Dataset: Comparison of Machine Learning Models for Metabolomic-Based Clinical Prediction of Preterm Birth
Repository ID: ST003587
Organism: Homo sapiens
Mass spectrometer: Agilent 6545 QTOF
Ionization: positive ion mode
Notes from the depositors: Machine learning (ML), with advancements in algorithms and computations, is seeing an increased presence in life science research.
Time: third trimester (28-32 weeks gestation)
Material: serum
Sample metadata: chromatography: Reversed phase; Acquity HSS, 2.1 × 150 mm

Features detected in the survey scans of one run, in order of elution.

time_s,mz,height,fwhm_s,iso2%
350,300.216,6.0e2,3,-
350,71.085,1.8e3,7,-
350,311.146,1.8e3,4,-
350,140.068,5.6e2,8,-
350,161.065,1.3e3,9,-
350,245.047,8.1e2,4,-
350,246.130,7.1e2,4,-
350,296.107,6.8e2,3,-
350,331.617,5.5e2,5,-
351,313.148,3.3e3,4,-
351,281.098,2.5e3,5,-
351,235.092,2.0e3,8,-
351,219.090,1.8e3,3,-
351,273.071,1.7e3,4,-
351,223.049,1.7e3,4,-
351,229.076,1.6e3,5,-
351,107.966,1.2e3,3,-
351,360.057,1.1e3,4,-
351,225.110,1.0e3,5,-
351,332.120,8.7e2,4,-
351,303.081,6.2e2,3,-
351,432.164,6.2e2,4,-
351,291.052,4.3e3,4,-
351,297.172,3.9e3,3,-
351,307.158,3.3e3,3,-
351,425.211,2.9e3,3,-
351,212.098,2.7e3,4,-
351,321.122,2.3e3,4,-
351,343.067,2.3e3,4,-
351,419.194,2.2e3,3,-
351,155.038,1.7e3,4,-
351,217.589,1.2e3,4,-
351,403.228,1.0e3,4,-
351,117.091,9.2e2,4,-
351,345.158,7.2e2,4,-
351,367.170,7.1e2,3,-
351,314.148,6.9e2,4,-
351,456.140,6.4e2,4,-
351,220.087,6.1e2,3,-
351,334.138,5.7e2,3,-
351,202.113,2.6e3,4,-
351,263.057,1.1e3,4,-
351,131.930,7.5e2,5,-
351,327.142,7.2e2,5,-
352,297.062,1.3e3,4,-
352,273.109,7.6e2,5,-
352,248.089,6.3e2,4,-
352,469.192,5.6e2,3,-
352,205.084,3.2e3,6,-
352,581.350,3.0e3,7,-
352,324.137,9.8e2,5,-
352,156.068,8.9e2,8,-
352,217.086,7.7e2,5,-
352,336.087,5.7e2,5,-
352,375.235,4.0e3,8,-
352,203.066,1.0e3,3,-
352,112.991,7.7e2,9,-
352,253.104,6.5e2,9,-
353,172.028,2.0e3,9,-
353,237.110,2.3e3,10,-
353,241.104,4.3e3,4,-
353,329.193,2.5e3,6,-
353,173.054,7.5e2,3,-
353,196.131,7.5e2,3,-
354,283.151,2.1e3,8,-
354,274.658,1.8e3,3,-
354,290.045,1.0e3,9,-
354,357.157,6.2e2,2,-
354,179.599,1.8e3,4,-
354,404.195,9.1e2,3,-
354,125.096,7.4e2,4,-
354,179.083,7.3e2,3,-
354,345.188,2.0e3,9,-
354,129.091,1.2e3,3,-
354,105.051,1.1e3,5,-
354,465.247,6.0e2,2,-
355,473.199,7.2e2,3,-
355,214.075,5.7e2,4,-
355,363.272,1.2e3,2,-
355,156.139,1.3e3,4,-
356,355.126,1.6e3,3,-
356,251.125,2.2e3,13,-
356,229.141,1.3e3,3,-
356,279.156,2.7e3,8,-
356,179.105,1.2e3,4,-
357,273.167,1.5e3,4,-
357,551.302,7.1e2,8,-
357,374.214,1.6e3,5,-
357,464.190,1.2e3,3,-
357,625.376,1.9e3,7,-
358,223.130,3.1e3,5,-
358,152.016,1.8e3,3,-
358,223.094,1.1e3,16,-
358,157.122,6.0e2,4,-
359,327.177,9.4e2,5,-
359,195.099,1.6e3,5,-
359,139.112,9.7e2,4,-
359,287.183,1.8e3,5,-
359,209.079,1.2e3,5,-
359,310.201,7.1e2,4,-
360,144.138,1.7e3,4,-
360,346.195,8.2e2,8,-
360,595.328,5.4e2,6,-
360,243.157,4.3e3,5,-
360,224.128,6.9e2,4,-
360,343.172,6.3e2,5,-
361,669.402,9.4e2,8,-
361,288.216,8.9e2,3,-
362,295.151,2.7e3,8,-
362,219.099,9.5e2,12,-
362,149.024,1.7e3,3,-
362,280.018,9.0e2,4,-
363,271.150,2.2e3,7,-
363,257.136,6.8e2,8,-
364,181.123,6.6e2,5,-
364,177.149,9.2e2,3,-
364,713.427,5.6e2,7,-
364,368.209,1.0e3,7,-
364,389.213,8.1e2,6,-
365,261.108,1.7e3,4,-
365,309.130,1.6e3,5,-
366,291.118,3.6e3,4,-
366,247.154,3.4e3,4,-
366,163.568,2.5e3,4,-
366,143.055,1.9e3,4,-
366,285.101,1.5e3,3,-
366,313.161,1.2e3,5,-
366,537.263,6.2e2,2,-
366,301.073,6.0e2,3,-
366,215.059,5.5e2,3,-
366,236.127,1.7e3,4,-
366,142.122,8.7e2,4,-
366,317.193,8.6e2,4,-
366,244.027,6.2e2,3,-
367,251.125,3.5e3,4,-
367,239.162,2.0e3,4,-
367,253.104,8.9e2,4,-
367,319.114,8.5e2,7,-
367,283.151,3.3e3,5,-
368,390.221,9.1e2,8,-
368,271.149,2.0e3,2,-
368,231.060,5.9e2,9,-
368,253.141,3.9e3,8,-
368,178.086,2.5e3,3,-
368,255.120,2.2e3,4,-
369,225.110,1.0e3,4,-
369,277.104,8.3e2,4,-
369,141.554,5.7e2,4,-
370,204.100,4.1e3,3,-
370,202.100,1.4e3,4,-
370,271.146,1.3e3,3,-
370,433.239,5.7e2,12,-
371,296.150,5.9e2,7,-
371,412.235,7.2e2,6,-
372,347.159,1.3e3,4,-
372,125.096,1.1e3,4,-
372,227.060,5.5e2,4,-
372,477.266,8.2e2,10,-
372,277.141,2.6e3,32,-
372,211.094,1.8e3,4,-
372,303.119,1.8e3,3,-
372,342.188,1.4e3,4,-
373,134.547,6.7e2,4,-
373,325.161,9.6e2,8,-
373,209.115,2.8e3,4,-
373,209.079,1.1e3,4,-
373,123.116,5.9e2,8,-
373,177.007,5.7e2,59,-
373,211.133,5.5e2,6,-
374,238.108,1.1e3,4,-
374,361.219,7.3e2,4,-
375,236.128,3.2e3,3,-
375,357.188,2.4e3,4,-
375,241.141,1.4e3,5,-
375,190.123,8.1e2,4,-
375,302.232,9.4e2,3,-
375,239.162,2.7e3,4,-
376,231.099,1.6e3,7,-
376,237.110,2.6e3,5,-
377,183.149,9.4e2,4,-
377,180.048,8.1e2,3,-
377,341.193,7.7e2,4,-
377,197.079,1.9e3,4,-
377,225.147,8.2e2,4,-
378,285.131,1.2e3,5,-
378,264.157,1.1e3,4,-
378,521.292,7.0e2,11,-
379,639.391,3.3e3,8,-
379,249.109,2.2e3,5,-
379,289.102,1.0e3,5,-
379,255.120,2.8e3,4,-
379,227.128,1.4e3,4,-
379,243.157,1.4e3,3,-
379,123.081,1.1e3,11,-
379,105.033,8.6e2,4,-
380,223.094,1.6e3,7,-
380,285.166,5.9e2,11,-
380,302.031,5.8e2,4,-
380,261.110,2.0e3,8,-
380,242.175,1.0e3,3,-
